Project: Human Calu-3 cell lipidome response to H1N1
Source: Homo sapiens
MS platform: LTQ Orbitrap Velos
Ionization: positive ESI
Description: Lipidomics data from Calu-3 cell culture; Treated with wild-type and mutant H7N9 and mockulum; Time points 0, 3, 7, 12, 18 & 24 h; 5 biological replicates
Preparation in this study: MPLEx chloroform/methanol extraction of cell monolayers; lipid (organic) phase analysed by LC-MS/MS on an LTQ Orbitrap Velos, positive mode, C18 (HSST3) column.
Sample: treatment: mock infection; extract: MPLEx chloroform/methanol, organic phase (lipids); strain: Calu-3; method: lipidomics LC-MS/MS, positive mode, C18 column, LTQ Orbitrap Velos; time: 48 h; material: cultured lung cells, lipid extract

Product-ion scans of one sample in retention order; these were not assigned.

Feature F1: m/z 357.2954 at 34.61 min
```
245.1054:100%
339.1887:34%
115.0874:34%
132.9559:23%
227.1570:16%
113.0759:8%
297.2489:6%
340.3762:6%
71.1045:5%
327.6544:3%
283.3165:3%
313.9813:2%
259.1366:2%
```

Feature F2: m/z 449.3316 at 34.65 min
```
431.3825:100%
390.7418:18%
389.2564:18%
443.7868:12%
393.1840:11%
447.3647:10%
405.1436:9%
377.3221:8%
374.1002:8%
432.2015:7%
243.0000:6%
209.0830:6%
235.0655:6%
317.1978:6%
403.9461:5%
288.9896:5%
421.4248:5%
291.1622:5%
309.2193:4%
347.3825:4%
199.2215:4%
301.2536:3%
333.1459:3%
376.3168:3%
339.8207:3%
399.2673:3%
195.0446:3%
271.2338:3%
```

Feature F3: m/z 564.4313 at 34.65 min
```
104.1057:100%
564.4305:37%
184.0707:17%
124.9982:3%
```

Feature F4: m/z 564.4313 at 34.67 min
```
547.3859:100%
546.4929:32%
503.2459:13%
529.3398:9%
371.2079:9%
504.2259:8%
477.4411:6%
479.2524:6%
505.2999:6%
528.5269:5%
555.9413:5%
548.4862:4%
487.2998:4%
336.2159:3%
427.4062:3%
537.6958:3%
521.5129:3%
399.3546:3%
553.2593:3%
460.2425:3%
440.2599:2%
167.9911:2%
262.9570:2%
423.3549:2%
376.0722:2%
511.4904:2%
```

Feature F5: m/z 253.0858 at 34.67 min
```
168.9817:100%
229.9205:76%
108.9252:60%
116.9665:53%
195.0335:33%
132.9611:24%
239.9163:20%
150.9540:14%
193.0000:14%
126.9355:13%
109.0998:12%
95.0844:11%
211.0264:8%
123.1156:7%
138.9910:7%
197.1156:7%
235.2004:6%
133.0984:6%
235.1609:6%
150.9713:6%
196.1659:5%
207.2072:5%
195.0979:5%
98.9828:5%
179.1401:4%
97.1002:4%
147.1153:4%
139.1095:4%
```

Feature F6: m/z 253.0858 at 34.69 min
```
194.9914:100%
235.1690:94%
210.9413:57%
192.9800:34%
217.2379:15%
207.1693:10%
168.9901:7%
151.1348:6%
197.1193:6%
236.0950:5%
133.0482:5%
123.1587:5%
189.1847:4%
177.0562:4%
175.0279:4%
231.0522:4%
109.1300:3%
146.9883:3%
137.1687:2%
181.1398:2%
218.1280:2%
```

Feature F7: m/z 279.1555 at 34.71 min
```
204.9878:100%
261.1756:58%
149.0728:34%
167.1184:12%
235.0932:7%
219.2042:7%
123.1665:4%
153.1922:3%
165.2104:3%
191.1649:3%
135.0209:3%
121.1513:3%
150.0912:2%
251.0844:2%
223.1571:2%
203.2520:2%
250.2193:2%
```

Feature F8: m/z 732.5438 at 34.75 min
```
183.9645:100%
715.5149:15%
714.3768:13%
591.6283:10%
494.2709:9%
547.2787:8%
676.3333:4%
689.2001:4%
659.4591:3%
694.2603:3%
479.2570:3%
490.2150:3%
673.6653:3%
674.4902:3%
533.3019:2%
696.0865:2%
496.3254:2%
184.9201:2%
688.3402:2%
712.1587:2%
672.4965:2%
543.8093:2%
```

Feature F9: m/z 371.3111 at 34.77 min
```
195.0332:100%
129.0529:17%
111.0426:16%
116.9665:14%
329.0026:10%
310.9923:9%
268.9460:7%
101.0584:6%
353.0403:4%
147.0633:4%
159.0126:3%
192.8947:2%
118.9822:2%
```

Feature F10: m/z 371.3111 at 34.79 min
```
259.1586:100%
241.1146:31%
146.9826:21%
129.0006:20%
329.0373:10%
354.9882:10%
353.1916:5%
111.0649:3%
195.0464:3%
371.3084:3%
311.1509:2%
```

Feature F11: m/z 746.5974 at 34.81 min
```
184.0064:100%
605.6121:33%
728.6696:15%
729.8651:9%
547.4070:6%
661.3135:4%
686.6079:4%
339.3142:4%
184.9913:4%
561.5743:3%
219.1669:2%
727.7761:2%
```

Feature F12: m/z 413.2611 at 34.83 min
```
312.2221:100%
413.2583:55%
313.2259:31%
272.1842:22%
255.1995:19%
301.1445:14%
273.1600:9%
395.2475:8%
356.3668:7%
269.0904:6%
353.1065:4%
128.9461:3%
394.3831:3%
256.2601:3%
357.3493:3%
```

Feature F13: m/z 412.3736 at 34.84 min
```
312.2453:100%
272.2110:16%
255.1923:11%
395.3238:6%
356.2880:5%
301.0894:4%
394.3404:4%
313.3351:3%
```

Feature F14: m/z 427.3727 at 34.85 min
```
111.0426:100%
129.0529:62%
101.0585:54%
147.0629:6%
315.1516:4%
301.1352:4%
269.2059:2%
97.9732:2%
164.9184:2%
99.0028:2%
160.8694:2%
```

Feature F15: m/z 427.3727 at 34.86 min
```
269.1298:100%
287.1500:25%
128.9647:14%
410.3609:6%
409.3488:5%
367.1536:4%
```

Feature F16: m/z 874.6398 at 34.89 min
```
689.6288:100%
787.5012:42%
856.7590:12%
788.6882:10%
754.6964:10%
590.3091:7%
789.6222:6%
830.8265:5%
842.4769:4%
764.2266:4%
618.4337:4%
816.8876:3%
654.8073:3%
839.9429:3%
863.7462:3%
657.6843:3%
747.2125:3%
815.7034:3%
287.2820:3%
592.3325:3%
572.4481:3%
725.3838:3%
596.5138:2%
813.2876:2%
262.0686:2%
605.6287:2%
564.6066:2%
728.2704:2%
```

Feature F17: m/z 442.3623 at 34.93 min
```
424.3423:100%
425.2946:88%
368.9775:58%
382.0644:43%
356.8539:28%
397.2997:25%
284.2928:22%
399.0862:22%
384.2326:17%
283.2450:16%
288.2395:16%
129.8955:14%
382.9430:14%
414.3590:14%
313.2294:13%
324.1243:12%
327.3377:12%
413.4015:12%
380.3803:11%
326.2784:11%
365.1541:10%
312.3139:10%
181.0460:9%
398.0105:9%
270.1583:9%
298.2082:8%
219.1042:8%
405.9320:8%
```

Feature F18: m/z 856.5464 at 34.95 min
```
769.5298:100%
771.4644:34%
797.5873:24%
184.0575:23%
838.4996:20%
770.4559:15%
820.5052:10%
839.4802:10%
638.4200:10%
671.6200:9%
772.4364:9%
796.4908:8%
824.7236:7%
620.4636:7%
813.5823:6%
800.3992:5%
592.5233:5%
571.9076:5%
599.4156:5%
828.2700:5%
693.6581:4%
812.2675:4%
798.3949:4%
697.6588:4%
504.4117:4%
806.5692:3%
785.4570:3%
464.3358:3%
```

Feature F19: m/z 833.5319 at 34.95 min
```
163.1095:100%
219.1712:75%
107.0478:59%
184.0707:34%
498.2158:25%
486.2162:25%
592.2570:20%
213.0881:18%
746.4681:16%
380.1764:9%
546.2506:5%
185.0750:4%
147.0783:3%
440.2062:3%
```

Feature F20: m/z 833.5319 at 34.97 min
```
592.1960:100%
648.2428:93%
704.4873:30%
746.5322:14%
703.8660:8%
648.9192:8%
815.6290:5%
774.4701:4%
646.7510:4%
504.1017:3%
498.3433:3%
355.0945:3%
745.8673:3%
356.0897:3%
789.3431:2%
553.7189:2%
747.9208:2%
```

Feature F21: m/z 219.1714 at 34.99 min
```
201.0895:100%
145.1268:72%
163.1681:69%
178.0218:47%
191.1855:33%
201.9873:32%
158.9691:28%
137.0562:24%
149.1772:21%
82.9129:14%
121.0887:11%
123.0529:9%
182.1543:8%
107.0739:7%
85.0559:4%
```

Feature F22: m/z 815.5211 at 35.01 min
```
505.1589:100%
431.3127:46%
797.5455:29%
183.9875:24%
798.4722:22%
728.6160:22%
756.6410:14%
407.3222:12%
630.7112:11%
796.6810:11%
730.6259:9%
777.3083:8%
717.8113:7%
771.5612:7%
757.5171:7%
208.2563:7%
482.3924:6%
621.7230:6%
770.4814:5%
721.5444:5%
788.5990:5%
716.0100:5%
605.3757:5%
564.3805:4%
415.3697:4%
783.4938:4%
459.5359:4%
755.2805:4%
```

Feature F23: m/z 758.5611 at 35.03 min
```
184.0197:100%
503.0097:32%
280.9954:25%
740.5306:19%
520.4176:13%
429.0087:11%
504.1550:9%
699.5823:8%
741.3237:7%
282.0377:6%
698.8646:4%
617.7114:4%
673.1198:4%
355.2140:4%
496.5142:4%
341.0792:4%
221.0040:3%
430.1345:3%
494.4938:3%
573.5443:3%
392.4009:3%
674.3813:3%
715.4839:3%
723.3767:2%
411.2478:2%
478.4002:2%
327.1707:2%
```

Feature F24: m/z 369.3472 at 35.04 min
```
369.3480:100%
327.0736:15%
324.3219:11%
161.1302:9%
147.1148:8%
135.1150:7%
109.0999:4%
259.2385:4%
243.2071:4%
175.1457:4%
287.2696:3%
233.2232:3%
189.1610:3%
95.0844:3%
203.1765:3%
257.2230:3%
215.1765:3%
123.1153:3%
149.1303:3%
273.2538:2%
121.0994:2%
247.2376:2%
229.1920:2%
205.1920:2%
97.1002:2%
201.1611:2%
163.1460:1%
219.2073:1%
```

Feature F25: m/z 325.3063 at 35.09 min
```
307.2174:100%
257.2287:92%
264.9522:44%
69.0579:38%
289.3011:23%
253.1983:21%
308.2018:20%
235.0375:19%
283.2385:16%
233.2148:16%
255.3032:13%
123.1154:12%
279.1409:12%
181.0745:10%
239.1264:10%
267.1950:9%
227.0117:8%
151.0886:8%
219.1244:8%
280.7167:8%
207.0940:7%
205.0141:7%
293.1494:7%
99.0485:6%
265.9750:5%
210.9579:5%
155.1456:4%
294.9215:4%
```

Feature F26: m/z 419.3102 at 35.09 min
```
149.0211:100%
117.0683:39%
109.0995:13%
164.9195:8%
116.8524:7%
135.0794:7%
369.4085:6%
204.1658:6%
406.2710:6%
277.8253:6%
291.1931:6%
124.1651:5%
```

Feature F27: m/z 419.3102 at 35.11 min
```
275.0786:100%
127.1288:61%
293.1141:49%
401.2459:28%
402.3016:18%
149.0074:14%
85.1193:10%
297.1945:8%
274.2338:8%
361.1486:8%
410.6945:8%
363.2599:6%
221.1031:6%
269.2531:5%
360.2838:5%
359.2322:4%
349.4218:4%
166.9882:4%
383.0541:4%
333.9520:3%
373.1298:3%
375.1405:3%
338.3558:3%
346.0892:3%
265.1830:3%
408.0302:3%
376.4304:3%
353.0811:2%
```

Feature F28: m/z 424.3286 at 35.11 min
```
368.2660:100%
219.1713:56%
206.1636:50%
409.3048:40%
353.2429:39%
424.3271:37%
312.2043:28%
191.1404:17%
203.1402:9%
297.1812:6%
367.2592:5%
163.1095:2%
218.1635:2%
256.1419:2%
```

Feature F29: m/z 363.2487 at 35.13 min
```
149.0213:100%
322.8486:33%
231.9184:19%
251.0426:14%
109.0998:11%
271.9638:9%
135.1135:9%
332.8431:9%
91.0529:8%
128.9512:7%
172.0285:7%
358.8427:6%
325.1315:6%
212.7734:6%
280.2342:6%
93.9246:6%
239.8292:6%
186.9941:5%
111.9387:5%
```

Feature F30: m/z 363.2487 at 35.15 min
```
247.0130:100%
99.1100:27%
345.2808:26%
265.0868:25%
149.0146:14%
303.1835:8%
346.3030:7%
195.0208:4%
327.0948:4%
321.8375:3%
291.0868:3%
307.0970:3%
285.1428:3%
287.2122:2%
225.1979:2%
167.0864:2%
251.0846:2%
```

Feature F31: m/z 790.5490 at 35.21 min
```
605.5588:100%
790.5387:21%
731.5763:21%
772.6080:18%
730.4524:9%
184.0215:8%
773.4983:7%
703.2372:6%
649.6478:5%
774.5405:5%
763.2424:4%
430.2701:4%
696.3719:4%
318.0351:3%
591.4302:3%
607.4082:3%
651.5228:3%
681.3982:3%
590.7344:3%
761.3868:3%
606.3538:3%
692.6539:3%
508.2831:3%
505.2891:2%
604.5945:2%
354.4340:2%
259.1484:2%
760.2561:2%
```

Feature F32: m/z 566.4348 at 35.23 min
```
369.3289:100%
549.4861:31%
548.6171:17%
566.4337:13%
547.8867:8%
506.7016:8%
560.8154:7%
508.2598:6%
507.3576:4%
468.3644:4%
555.2059:4%
490.4657:3%
481.5663:3%
543.9221:3%
423.3714:3%
492.8084:3%
405.3120:3%
535.8151:3%
379.4412:3%
342.0740:3%
556.8365:3%
540.0638:2%
537.1989:2%
184.1644:2%
425.4770:2%
356.8004:2%
524.0583:2%
495.3119:2%
```

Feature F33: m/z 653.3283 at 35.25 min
```
653.3279:100%
597.2649:58%
541.2040:12%
311.1364:10%
367.1979:9%
337.1878:6%
184.0707:6%
283.1054:5%
281.1260:5%
447.1632:3%
297.1205:2%
255.0740:2%
621.3021:2%
227.0435:1%
```

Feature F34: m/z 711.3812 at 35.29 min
```
653.3781:100%
694.3702:38%
693.4591:37%
626.0338:29%
571.4537:26%
692.4851:22%
680.0128:11%
679.1830:10%
651.6359:9%
635.2271:9%
667.6843:9%
551.6052:8%
624.4276:8%
674.4689:7%
540.4855:7%
675.5270:7%
665.5806:7%
587.6196:7%
342.2337:7%
652.3684:6%
438.2444:6%
549.2955:6%
267.0916:6%
367.1016:6%
683.3964:6%
613.5959:6%
534.3453:6%
433.2773:6%
```

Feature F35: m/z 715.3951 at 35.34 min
```
603.2706:100%
715.3947:90%
659.3318:26%
547.2087:17%
```

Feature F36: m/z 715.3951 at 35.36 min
```
659.3805:100%
603.3268:12%
660.2823:3%
```

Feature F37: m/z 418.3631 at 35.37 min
```
401.3290:100%
400.3013:15%
344.2022:4%
401.9937:4%
345.2634:4%
358.2023:3%
383.3697:3%
288.2314:2%
359.2430:2%
```

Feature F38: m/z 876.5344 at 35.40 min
```
817.7772:100%
691.7283:76%
858.6428:63%
789.6720:58%
845.1150:29%
854.2130:22%
816.7046:22%
818.6584:22%
689.6039:21%
867.3802:21%
756.6305:19%
833.6157:17%
591.1475:17%
445.4619:16%
592.2572:16%
834.2307:16%
792.0212:15%
859.4620:14%
639.5274:13%
577.6899:12%
730.6060:12%
594.3182:12%
840.6692:12%
444.1151:11%
738.8047:11%
788.9387:11%
847.6289:11%
620.1852:11%
```

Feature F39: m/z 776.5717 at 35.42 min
```
184.0606:100%
776.5789:79%
591.6050:62%
758.4828:35%
759.2919:16%
733.3972:16%
635.5602:11%
656.2928:7%
691.5581:7%
719.3544:7%
717.4418:7%
756.8970:6%
252.1484:6%
636.5325:6%
715.4163:5%
593.6820:5%
744.7323:5%
741.5438:5%
465.3673:4%
570.2201:4%
390.0783:4%
713.5546:4%
738.4435:4%
446.3526:4%
676.4402:4%
508.3961:4%
618.5769:4%
702.5366:4%
```

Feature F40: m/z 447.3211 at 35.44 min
```
289.2050:100%
429.4329:98%
307.1701:81%
141.0741:81%
431.1001:50%
430.3351:50%
99.0903:34%
432.2916:33%
228.1443:31%
229.1795:27%
149.0702:26%
387.4632:26%
391.2474:25%
401.3257:23%
384.0977:18%
386.8002:17%
237.1656:16%
309.2559:12%
313.2583:11%
372.2704:11%
299.2619:11%
331.2896:10%
362.2865:10%
211.0935:10%
323.1439:10%
403.0161:9%
333.2697:9%
327.3971:9%
```

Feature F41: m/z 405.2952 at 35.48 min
```
275.0559:100%
261.0870:91%
127.0675:45%
387.2545:42%
113.0559:40%
279.1122:26%
247.1663:22%
293.1985:20%
85.0975:12%
148.9136:12%
289.2032:11%
141.1744:8%
388.1668:8%
71.0779:8%
265.1279:6%
99.1092:4%
277.2349:3%
396.7695:3%
307.0702:2%
342.1013:2%
```

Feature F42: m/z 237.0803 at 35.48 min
```
195.0334:100%
116.9666:82%
134.9768:10%
237.0800:7%
152.9871:3%
```

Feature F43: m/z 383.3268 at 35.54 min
```
383.3260:100%
175.1094:12%
365.3152:12%
95.0844:7%
189.1248:7%
109.0998:6%
159.1146:4%
135.1150:4%
121.0632:3%
157.0992:3%
147.1147:3%
229.1553:3%
121.0995:3%
177.1251:3%
133.0994:3%
107.0842:3%
271.2020:3%
145.0992:3%
161.1304:3%
123.1151:3%
161.0939:3%
247.2386:3%
325.2847:3%
149.1305:3%
119.0839:2%
185.1299:2%
253.1916:2%
173.1303:2%
```

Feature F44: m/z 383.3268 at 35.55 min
```
365.2836:100%
383.3281:36%
271.1668:13%
355.3563:12%
247.2736:10%
257.2162:8%
175.0969:8%
189.1149:7%
323.1955:7%
203.1463:6%
325.2357:6%
217.1106:6%
259.2419:5%
295.2726:5%
313.3365:5%
205.2515:5%
245.1686:4%
239.1566:4%
339.3971:4%
301.2869:4%
366.2896:4%
299.2969:4%
243.1169:4%
337.2666:4%
219.2140:3%
253.1683:3%
327.1936:3%
341.2964:3%
```

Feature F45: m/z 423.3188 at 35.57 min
```
405.3844:100%
414.7913:29%
363.3777:22%
406.3906:14%
377.3377:11%
387.3203:11%
269.2229:11%
382.2789:8%
367.3338:7%
364.1594:6%
362.7720:6%
293.3450:6%
402.2757:6%
378.9855:5%
155.1958:5%
395.4247:5%
265.1535:5%
295.3549:4%
349.3673:4%
391.1916:4%
193.1833:4%
339.0075:4%
378.3138:4%
329.3413:3%
141.0871:3%
307.0578:3%
152.9515:3%
305.2787:3%
```

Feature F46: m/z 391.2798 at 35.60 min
```
279.1106:100%
148.9755:88%
261.0328:27%
113.0665:25%
166.9857:17%
247.0854:3%
275.0972:3%
373.3943:2%
```

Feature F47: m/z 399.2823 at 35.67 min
```
299.1353:100%
255.2022:36%
381.2621:35%
199.0203:13%
273.2619:11%
128.9635:4%
339.3300:4%
363.2721:4%
353.3257:3%
269.2041:3%
382.3641:2%
247.2762:2%
```

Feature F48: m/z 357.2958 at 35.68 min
```
316.8538:100%
267.9641:40%
115.0375:39%
326.8492:25%
287.0031:9%
227.9212:7%
298.8427:7%
317.8549:6%
133.0484:4%
279.9569:3%
237.9178:3%
339.2299:2%
220.9294:2%
```

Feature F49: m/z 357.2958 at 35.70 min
```
245.0759:100%
115.0505:34%
339.1726:30%
133.0504:22%
227.1663:15%
113.1534:12%
297.0981:10%
340.1913:10%
298.1042:5%
269.0263:4%
247.2270:3%
325.3297:3%
265.2595:3%
254.1826:2%
322.2226:2%
253.2033:2%
175.1756:2%
169.0695:2%
301.2591:2%
```

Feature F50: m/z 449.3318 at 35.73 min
```
431.3004:100%
393.2420:40%
389.2052:29%
391.1958:18%
405.0294:14%
413.3945:14%
418.8432:13%
282.2698:11%
290.2532:10%
339.2599:10%
221.0793:8%
390.1377:8%
414.2761:8%
375.3928:7%
309.2284:7%
388.1914:7%
364.0408:7%
433.3951:7%
322.1595:7%
361.2504:6%
291.1869:6%
205.0991:6%
379.3552:6%
432.3990:5%
235.1336:5%
267.0963:5%
374.0957:5%
111.1314:5%
```

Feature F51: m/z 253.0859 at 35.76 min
```
168.9817:100%
108.9251:83%
229.9205:76%
116.9666:64%
195.0332:36%
132.9612:28%
239.9159:25%
95.0843:17%
126.9353:14%
150.9538:13%
193.0001:11%
123.1150:9%
196.1667:9%
235.2005:9%
109.0995:9%
138.9907:8%
150.9709:7%
211.1428:6%
211.0276:6%
123.0783:6%
197.1161:5%
235.1454:5%
137.1311:5%
133.0994:5%
151.1463:5%
235.1603:5%
227.9220:5%
211.0125:5%
```
